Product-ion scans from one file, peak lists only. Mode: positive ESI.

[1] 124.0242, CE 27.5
82.0143 12
83.0149 42
100.0245 32
101.0088 25
101.0253 100
118.0349 5
119.0188 58
119.0358 27

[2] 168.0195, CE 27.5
74.0242 2
79.0217 1
90.0061 1
95.0605 2
96.0448 1
99.0112 4
108.0166 100
117.0219 3
126.0547 1
129.0126 4
131.0067 3
138.0179 42
138.0544 2
142.0141 1
150.0546 6

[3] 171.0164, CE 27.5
83.9992 54
85.8243 64
93.2822 60
131.5403 75
159.5524 100
166.8465 62

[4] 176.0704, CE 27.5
130.0651 100
176.0702 8

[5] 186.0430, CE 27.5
67.9250 2
82.9484 11
102.0098 2
103.0064 28
119.0191 3
120.0198 4
121.0166 100
123.9745 15
126.0216 3
126.9377 7
139.0270 19
144.0323 28
144.9481 8
145.0361 3
162.0424 4
162.9587 6
163.0270 9
167.9642 13
181.0376 10

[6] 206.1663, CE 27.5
57.0708 3
91.0544 1
119.0190 7
122.0708 2
124.0238 1
132.0442 3
142.0347 17
146.0600 9
147.0438 3
147.0673 3
147.0800 3
148.0864 1
149.0231 5
150.0264 10
160.0451 3
161.0467 2
191.1427 100
206.1682 5

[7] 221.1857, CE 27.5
60.0815 1
104.1072 100

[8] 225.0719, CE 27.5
101.0087 20
119.0191 100
124.0244 9
137.0295 22
142.0349 84
143.0186 2
160.0454 16
161.0294 50
165.0510 2
179.0399 52
184.0453 6
202.0558 4

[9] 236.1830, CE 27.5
58.0659 2
86.0969 100
87.1002 52
236.1832 27

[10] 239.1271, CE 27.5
69.0341 49
81.0341 37
81.0703 46
83.0495 23
89.0600 100
93.0702 62
95.0495 23
107.0857 43
109.0646 47
121.0646 29
123.0803 30
133.0859 32
133.1009 67
137.0598 26
147.0436 74
161.0954 50
165.0544 43
175.1112 49
179.1061 68
193.1216 25
203.1065 24
239.1257 76

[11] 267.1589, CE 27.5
69.0707 25
95.0860 43
97.0651 26
99.0445 39
99.0809 27
105.0704 13
107.0857 26
109.1015 24
119.0857 14
121.1011 15
125.0598 27
133.1011 26
143.0853 14
145.1011 25
149.0958 26
167.1067 35
189.1275 24
191.1073 29
209.1171 100
231.1381 25
249.1479 29
267.1552 62

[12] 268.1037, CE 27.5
136.0618 100
268.1035 8

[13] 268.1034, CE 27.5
136.0616 100
268.1033 7

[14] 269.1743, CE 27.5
55.0551 15
57.0343 30
67.0549 65
69.0706 33
79.0548 34
81.0704 100
83.0861 27
91.0546 20
93.0702 78
95.0859 37
97.0651 20
107.0857 45
109.1012 14
117.0698 13
121.1010 27
131.0855 16
133.1010 16
135.1167 16
149.1322 38
159.1168 26
177.1271 16
269.1730 77

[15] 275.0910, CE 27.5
151.0388 100
275.0909 21

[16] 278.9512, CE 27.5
84.0813 28
101.0085 11
119.0188 33
128.0706 3
130.0860 20
136.9399 100
143.0184 30
161.0291 54
163.0264 3
172.9877 4
177.0242 15
180.1016 11
190.9985 5
191.0394 4
207.0169 4
214.9982 15
233.0089 6
238.0139 3
243.1327 4
261.0453 13
261.1448 3
278.9510 11

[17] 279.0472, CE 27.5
53.9870 2
84.0815 5
101.0084 3
279.0467 100

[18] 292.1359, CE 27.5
51.0137 10
79.0082 10
170.9902 14
171.9915 27
178.9258 27
189.0008 14
190.0023 29
210.0051 11
210.8962 11
227.0159 27
228.0177 100
246.0275 39
260.1369 12

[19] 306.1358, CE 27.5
57.0706 5
70.0406 100
137.0595 20
151.0307 10
306.1359 19

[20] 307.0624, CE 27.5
177.0092 1
219.0199 5
225.0077 2
243.0194 9
261.0304 100
284.0464 8

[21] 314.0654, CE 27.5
53.0394 2
81.0341 18
109.0286 100

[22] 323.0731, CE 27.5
144.9773 1
166.1694 1
223.2184 1
323.0729 100

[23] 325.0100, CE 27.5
78.9525 1
116.9860 1
119.0190 1
177.0095 1
219.0197 6
225.0067 2
242.9603 2
243.0193 11
257.9853 2
260.0459 5
261.0302 100
279.0042 2
282.9992 17
283.9653 7
284.0006 2
284.0465 5
300.9759 1
301.0099 21
301.9763 7
302.0123 3
302.0566 26
325.0148 1

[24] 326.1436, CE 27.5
55.0551 2
57.0706 7
69.0706 1
70.0406 100
71.0438 1
97.1017 2
99.0807 2
127.0121 3
141.0276 2
143.0071 4
153.0276 4
167.0434 3
290.1218 1
326.1438 38

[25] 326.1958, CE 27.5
137.0080 2
153.0030 16
155.0186 20
171.0135 100
194.0292 3
219.0865 2
221.1019 5
237.0966 20
285.1703 3
303.1798 39

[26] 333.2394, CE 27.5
54.0416 3
63.9896 2
77.9846 3
333.2401 100

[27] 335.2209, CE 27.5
81.0704 11
83.0497 14
95.0859 13
107.0858 20
109.1014 11
119.0856 15
121.1012 26
123.0805 12
133.1012 32
135.1166 13
145.1009 16
147.1166 16
159.1163 13
171.1166 17
173.1322 17
197.1327 12
199.1480 19
257.1902 16
281.1898 12
299.1999 41
317.2103 100
335.2193 70

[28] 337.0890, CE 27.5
50.9044 1
70.0658 2
90.9899 1
106.0754 1
116.0706 2
118.0863 2
327.7242 1
337.0887 100

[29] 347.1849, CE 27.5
107.0857 16
119.0858 16
147.1166 17
157.1012 13
171.0802 82
185.1331 12
187.1118 24
199.1116 19
199.1483 19
200.1198 26
213.1270 81
231.1744 22
241.1580 27
255.1745 20
259.1321 23
269.1532 63
273.1849 35
283.1685 14
301.1799 95
311.1643 32
329.1747 49
347.1827 100

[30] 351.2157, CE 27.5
81.0703 71
93.0702 50
95.0858 67
105.0698 72
109.1011 49
121.1010 83
131.0852 70
133.1010 71
145.1009 100
147.1166 82
175.0386 80
188.0340 64
189.0371 75
207.0647 97
211.1476 49
221.0944 66
269.1885 67
287.1998 93
297.1840 58
315.1948 86
333.2057 81
351.2146 83

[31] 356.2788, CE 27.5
55.0551 17
60.0451 33
67.0549 73
69.0706 31
70.0657 16
79.0548 16
81.0704 100
83.0860 23
93.0702 31
95.0858 75
97.1016 16
100.1124 35
107.0858 22
109.1012 46
121.1008 18
123.1169 18
128.1432 17
166.1586 23
278.2472 35
296.2575 89
338.2675 72
356.2773 89

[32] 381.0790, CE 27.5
201.0154 1
381.0788 100

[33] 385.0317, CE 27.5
177.0095 1
219.0199 5
225.0099 1
243.0195 10
256.9512 4
261.0304 100
263.0300 2
282.9997 4
284.0007 9
298.9615 4
301.0100 5
302.0115 11
324.9407 13
326.0109 1
342.9520 22
343.0134 2
344.0219 6
362.0329 1
366.9521 1
367.0214 2
385.0313 17

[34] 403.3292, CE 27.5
51.9349 1
51.9696 1
81.0705 2
83.0855 1
93.0701 1
95.0860 1
107.0856 1
109.1012 1
121.1010 2
123.1168 1
208.9102 1
403.3292 100

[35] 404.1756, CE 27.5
62.0609 100

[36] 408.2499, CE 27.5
56.0609 5
155.0106 14
189.1848 7
195.0170 7
195.1306 6
347.2577 9
365.2090 15
408.2507 100

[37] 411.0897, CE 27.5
62.0681 2
64.9458 2
122.0709 2
336.7681 2
411.0890 100

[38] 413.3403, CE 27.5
55.0549 8
69.0704 17
81.0706 25
83.0859 16
91.0544 9
93.0703 16
95.0858 39
97.1016 18
105.0701 57
107.0855 17
109.1012 29
119.0854 19
121.1011 21
122.0962 18
133.1014 28
135.1166 9
147.1168 9
157.1010 15
159.1161 16
197.1321 8
395.3301 100
413.3384 100

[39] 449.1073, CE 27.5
287.0544 100
449.1047 5

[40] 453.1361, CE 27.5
82.0109 1
291.0945 1
425.5009 1
453.1363 100

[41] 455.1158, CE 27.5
112.8959 100
381.0783 1
455.1155 37

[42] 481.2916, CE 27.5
97.9478 2
355.2236 37
441.4706 2
481.2919 100

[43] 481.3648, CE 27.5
121.1018 1
225.0436 1
481.3660 100

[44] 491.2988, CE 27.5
72.0815 4
136.0754 1
162.0553 1
163.0580 1
165.0545 1
183.0655 3
257.1620 2
281.1512 1
491.2989 100

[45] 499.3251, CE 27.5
61.0292 62
67.0548 61
68.9963 36
69.0705 41
81.0704 79
85.0289 73
86.0969 69
95.0858 99
104.1073 100
127.0393 53
139.0194 38
184.0732 81
241.0644 39
308.8467 50
337.2727 57

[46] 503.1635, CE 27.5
54.0295 1
55.0415 1
58.0661 1
60.8878 1
116.0471 4
143.0195 4
160.0373 5
161.0287 7
161.0415 2
173.0296 4
185.0298 4
197.0301 1
203.0412 3
227.0407 2
245.0505 25
245.0745 2
263.0609 4
326.2410 1
365.0939 1
425.1141 12
503.1646 100

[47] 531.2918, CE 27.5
108.0640 2
141.0542 2
192.2052 2
531.2916 100

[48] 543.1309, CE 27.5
381.0789 3
540.6457 1
543.1310 100

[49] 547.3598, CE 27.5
55.0548 2
59.0611 2
69.0708 4
84.0969 2
95.0853 4
124.1090 3
147.0425 3
175.8511 3
211.0926 4
244.7700 3
547.3593 100

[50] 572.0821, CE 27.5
70.0654 2
85.0291 3
143.9501 2
145.0283 20
169.9655 3
173.9610 10
177.0544 100
187.9753 3
198.9682 3
209.9619 3
215.9716 4
227.9712 4
234.9899 3
249.9909 4
275.9927 14
279.0859 9
289.9846 15
392.0213 3
410.0286 27
410.1120 5

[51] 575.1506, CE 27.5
69.0341 2
81.0341 4
85.0289 2
97.0288 1
109.0284 8
113.0234 1
127.0391 5
132.0440 1
162.0546 100
164.0340 11
178.0483 1
188.0339 61
190.0498 6
204.0665 1
206.0439 6
208.0599 11
224.0541 3
332.0749 7
350.0856 8
368.0973 1

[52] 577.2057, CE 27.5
103.0543 4
105.0701 19
131.0491 26
133.0648 28
137.0594 25
145.0282 17
149.0232 10
161.0593 51
167.0699 28
177.0541 29
180.0783 5
187.0746 10
190.0256 11
191.0702 10
193.0849 20
205.0490 100
307.0968 5
339.0863 5
367.1141 18
383.1482 9
385.1275 21
577.2033 13

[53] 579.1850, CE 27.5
91.0546 7
119.0490 20
147.0437 100
179.0695 4
181.0487 3
205.0858 3
207.0650 6
208.0734 3
371.1120 2
383.1104 2
415.1380 13

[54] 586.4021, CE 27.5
100.1125 100
586.4016 4

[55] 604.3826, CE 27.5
604.3830 100

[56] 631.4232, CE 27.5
56.9655 4
195.0670 2
203.0583 2
213.0793 26
217.0735 2
229.0741 12
231.0900 28
236.0946 2
241.0743 6
243.0899 3
247.0852 6
259.0842 3
261.0996 2
305.1778 2
317.1780 11
323.1884 6
335.1882 94
353.1989 100
371.2100 10
376.2152 11
595.3740 2
631.4230 96

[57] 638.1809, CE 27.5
86.0968 14
104.1072 79
236.9920 25
296.0653 100

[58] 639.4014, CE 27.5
91.0870 1
155.1865 1
197.2472 1
329.2926 1
346.1738 1
362.4166 1
485.3652 1
498.4739 1
523.4868 1
639.4001 100

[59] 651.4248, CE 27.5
105.0700 1
133.1011 1
163.1115 2
173.0960 1
175.1477 2
189.1273 2
295.2058 3
313.2158 3
323.1999 1
337.1766 100
341.2104 2
378.2040 1
597.3954 1
615.4041 7
633.4207 2
651.4284 4

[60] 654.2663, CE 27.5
55.0119 2
84.0809 2
88.0887 2
116.0411 2
124.0398 2
162.0545 4
191.0459 3
239.0483 4
253.0260 3
255.0406 3
257.0574 5
295.0737 5
356.0932 3
446.4460 3
487.9834 3
654.2665 100

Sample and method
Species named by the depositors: Oryza sativa
MS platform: Q Exactive
Project: Reference metabolome of Oryza sativa, several tissues, redundant spectra removed
